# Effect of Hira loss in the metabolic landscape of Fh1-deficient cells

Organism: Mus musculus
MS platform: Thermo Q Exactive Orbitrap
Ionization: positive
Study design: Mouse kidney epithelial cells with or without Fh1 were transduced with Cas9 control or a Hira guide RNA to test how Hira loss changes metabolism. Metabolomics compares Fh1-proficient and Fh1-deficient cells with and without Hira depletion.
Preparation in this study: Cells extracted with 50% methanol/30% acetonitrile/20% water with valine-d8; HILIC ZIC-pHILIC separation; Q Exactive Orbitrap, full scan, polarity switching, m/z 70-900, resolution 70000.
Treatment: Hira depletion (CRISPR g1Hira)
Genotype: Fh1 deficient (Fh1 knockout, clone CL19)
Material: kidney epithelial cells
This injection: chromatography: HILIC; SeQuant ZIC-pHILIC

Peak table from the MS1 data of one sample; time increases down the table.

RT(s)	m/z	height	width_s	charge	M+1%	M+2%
1105	273.139	3.6e5	20	-	-	-
1109	272.146	7.3e5	20	-	-	-
1112	139.050	2.9e5	99	-	-	-
1112	578.273	2.2e5	14	-	-	-
1115	88.076	1.9e6	5	-	-	-
1115	74.097	1.4e6	91	-	-	-
1115	92.071	4.2e5	117	-	-	-
1115	288.144	2.5e5	148	-	-	-
1115	212.072	2.3e5	19	-	-	-
1116	90.091	1.8e6	18	-	-	-
1116	143.081	1.2e6	85	1	11	-
1116	118.086	1.1e6	123	-	-	-
1116	111.117	9.0e5	145	-	-	-
1116	216.066	5.3e5	160	-	-	-
1116	120.065	5.1e5	183	-	-	-
1116	114.066	2.7e5	63	-	-	-
1119	511.733	3.1e5	12	-	-	-
1119	212.115	2.7e5	54	-	-	-
1124	88.076	1.6e6	17	-	-	-
1124	374.062	6.0e5	138	-	-	-
1124	550.708	3.9e5	15	2	62	-
1124	137.115	2.3e5	56	-	-	-
1125	213.094	1.2e6	110	-	-	-
1125	113.071	8.0e5	170	-	-	-
1125	243.137	3.0e5	89	-	-	-
1126	212.081	8.3e5	60	-	-	-
1126	212.112	4.2e5	15	-	-	-
1126	170.081	2.3e5	18	-	-	-
1127	445.666	3.7e5	20	-	-	-
1129	98.983	6.4e5	86	-	-	-
1129	360.047	2.8e5	73	-	-	-
1137	212.087	1.8e6	106	-	-	-
1139	397.183	2.6e5	41	-	-	-
1141	212.130	2.3e5	24	-	-	-
1141	212.117	2.2e5	17	-	-	-
1145	287.221	2.4e6	268	-	-	-
1145	275.258	2.3e5	41	-	-	-
1148	164.067	3.6e5	198	-	-	-
1150	511.733	2.5e5	24	-	-	-
1152	88.076	1.5e6	5	-	-	-
1154	257.152	1.1e6	89	-	-	-
1154	299.163	2.5e5	64	-	-	-
1155	212.131	2.1e5	21	-	-	-
1158	270.148	1.4e6	113	1	12	-
1158	323.174	8.3e5	96	-	-	-
1158	447.159	5.9e5	90	-	-	-
1158	236.081	2.6e5	14	-	-	-
1158	376.059	2.4e5	97	-	-	-
1159	372.065	7.1e5	142	-	-	-
1159	428.275	3.9e5	115	-	-	-
1160	446.167	1.2e6	124	-	-	-
1160	502.727	2.4e5	14	-	-	-
1165	425.177	4.0e5	71	-	-	-
1165	142.050	2.5e5	17	-	-	-
1165	427.154	2.4e5	40	-	-	-
1166	285.183	2.1e5	34	-	-	-
1168	315.158	1.4e6	103	1	13	-
1168	136.076	8.9e5	185	-	-	-
1168	136.022	5.5e5	157	-	-	-
1168	212.118	2.2e5	35	-	-	-
1168	405.171	2.1e5	12	-	-	-
1170	414.259	2.9e5	11	-	-	-
1170	236.081	2.5e5	34	-	-	-
1171	213.094	1.3e6	38	-	-	-
1172	88.076	1.9e6	38	-	-	-
1172	90.091	1.7e6	65	-	-	-
1172	102.128	1.3e6	38	-	-	-
1172	123.040	4.7e5	211	-	-	-
1178	212.078	4.7e5	53	-	-	-
1180	212.103	1.9e6	97	-	-	-
1183	382.200	1.0e6	72	-	-	-
1183	212.115	3.0e5	22	-	-	-
1184	380.173	2.4e5	22	-	-	-
1184	197.017	2.2e5	56	-	-	-
1189	462.145	3.2e5	223	-	-	-
1189	212.072	2.7e5	19	-	-	-
1190	212.059	2.2e5	11	-	-	-
1196	83.060	2.2e6	6	1	8	-
1196	90.091	1.8e6	11	-	-	-
1196	111.117	7.0e5	53	-	-	-
1196	193.095	5.9e5	38	-	-	-
1196	119.039	5.3e5	84	-	-	-
1196	135.101	4.2e5	256	-	-	-
1196	139.018	4.1e5	58	-	-	-
1196	102.055	3.3e5	18	-	-	-
1196	101.060	3.3e5	14	-	-	-
1196	149.117	3.1e5	167	-	-	-
1196	81.017	3.0e5	46	-	-	-
1197	432.279	2.1e5	44	-	-	-
1205	101.071	1.3e6	7	-	-	-
1205	143.040	1.1e6	123	-	-	-
1212	101.071	1.7e6	19	-	-	-
1215	280.121	2.6e5	50	-	-	-
1219	112.087	2.2e6	15	-	-	-
1224	83.060	1.4e6	31	-	-	-
1229	382.200	1.0e6	19	1	14	-
1229	212.114	3.3e5	19	-	-	-
1229	212.072	2.9e5	7	-	-	-
1230	656.251	1.7e6	38	1	25	17
1231	213.094	1.4e6	17	-	-	-
1231	126.055	7.3e5	8	-	-	-
1232	270.148	1.3e6	19	1	11	-
1232	257.152	9.5e5	14	-	-	-
1232	428.274	4.1e5	24	1	18	-
1232	220.182	2.4e5	72	-	-	-
1232	234.064	2.2e5	21	-	-	-
1234	323.174	7.3e5	31	1	12	-
1236	374.062	5.9e5	22	-	-	-
1236	212.077	4.9e5	14	-	-	-
1236	271.143	2.6e5	24	-	-	-
1236	209.069	2.2e5	70	-	-	-
1237	299.162	2.3e5	24	-	-	-
1238	88.076	2.2e6	26	-	-	-
1238	305.251	1.2e6	246	-	-	-
1238	195.088	6.7e5	60	-	-	-
1238	88.112	5.5e5	51	-	-	-
1238	372.065	5.1e5	41	-	-	-
1238	243.137	3.5e5	38	-	-	-
1238	152.128	2.5e5	33	-	-	-
1238	399.144	2.1e5	20	-	-	-
1240	346.031	9.3e5	301	-	-	-
1240	406.189	8.2e5	35	-	-	-
1240	397.183	3.4e5	5	-	-	-
1240	72.081	2.4e5	12	-	-	-
1242	116.071	2.8e5	57	-	-	-
1243	212.105	2.3e6	38	-	-	-
1243	212.081	9.7e5	55	-	-	-
1243	212.111	6.3e5	26	-	-	-
1243	199.108	3.2e5	28	-	-	-
1243	236.112	2.9e5	46	-	-	-
1244	212.087	2.1e6	50	-	-	-
1244	215.094	1.2e6	63	-	-	-
1244	212.074	4.3e5	39	-	-	-
1244	212.060	2.9e5	9	-	-	-
1244	511.733	2.4e5	25	2	64	-
1245	406.222	2.4e5	25	-	-	-
1247	139.050	3.5e5	19	-	-	-
1247	110.060	2.2e5	66	-	-	-
1249	143.081	1.4e6	27	-	-	-
1249	212.078	5.1e5	12	-	-	-
1249	92.071	4.3e5	41	-	-	-
1249	112.076	2.4e5	11	-	-	-
1250	251.054	4.5e5	50	-	-	-
1250	168.069	4.2e5	46	-	-	-
1250	236.081	2.5e5	42	-	-	-
1250	396.168	2.2e5	6	-	-	-
1250	124.039	2.2e5	8	-	-	-
1251	98.983	4.4e5	6	-	-	-
1251	550.708	3.3e5	21	-	-	-
1251	213.148	2.4e5	21	-	-	-
1251	212.176	2.1e5	40	-	-	-
1252	445.666	3.8e5	26	-	-	-
1252	196.080	3.7e5	63	-	-	-
1252	406.690	2.9e5	13	-	-	-
1252	156.077	2.7e5	77	-	-	-
1252	220.133	2.4e5	31	-	-	-
1254	288.225	4.4e5	249	-	-	-
1255	212.109	1.1e6	47	-	-	-
1255	98.983	7.3e5	194	-	-	-
1255	339.620	6.8e5	38	-	-	-
1255	328.201	4.2e5	25	-	-	-
1255	348.028	3.4e5	58	-	-	-
1255	253.179	3.2e5	137	-	-	-
1255	394.352	2.4e5	12	-	-	-
1255	254.994	2.3e5	21	-	-	-
1255	438.378	2.3e5	11	-	-	-
1256	259.190	2.6e5	20	-	-	-
1256	137.115	2.1e5	15	-	-	-
1257	342.217	3.3e5	26	-	-	-
1260	251.175	3.4e5	37	-	-	-
1260	350.326	3.2e5	12	-	-	-
1260	243.149	2.8e5	31	-	-	-
1260	234.133	2.3e5	12	-	-	-
1260	299.162	2.2e5	9	-	-	-
1261	247.226	2.9e5	27	-	-	-
1261	237.196	2.6e5	28	-	-	-
1261	209.165	2.1e5	15	-	-	-
1262	114.091	1.4e6	54	1	13	-
1262	228.195	4.6e5	28	-	-	-
1262	275.258	3.2e5	21	-	-	-
1262	258.279	2.7e5	8	-	-	-
1262	275.175	2.3e5	12	-	-	-
1262	117.066	2.2e5	22	-	-	-
1262	364.341	2.1e5	8	-	-	-
1263	124.087	2.4e6	40	-	-	-
1263	279.159	1.9e6	18	1	19	-
1263	149.023	1.9e6	19	1	8	-
1263	388.226	1.4e6	13	1	26	-
1263	249.185	5.2e5	12	-	-	-
1263	149.071	5.1e5	77	-	-	-
1263	200.173	5.0e5	70	-	-	-
1263	223.096	4.3e5	37	-	-	-
1263	252.048	4.0e5	81	-	-	-
1263	139.050	3.8e5	27	-	-	-
1263	122.081	3.3e5	90	-	-	-
1263	172.133	3.2e5	26	-	-	-
1263	354.206	3.0e5	13	-	-	-
1263	356.279	3.0e5	12	-	-	-
1263	166.086	2.9e5	6	-	-	-
1263	340.122	2.8e5	12	-	-	-
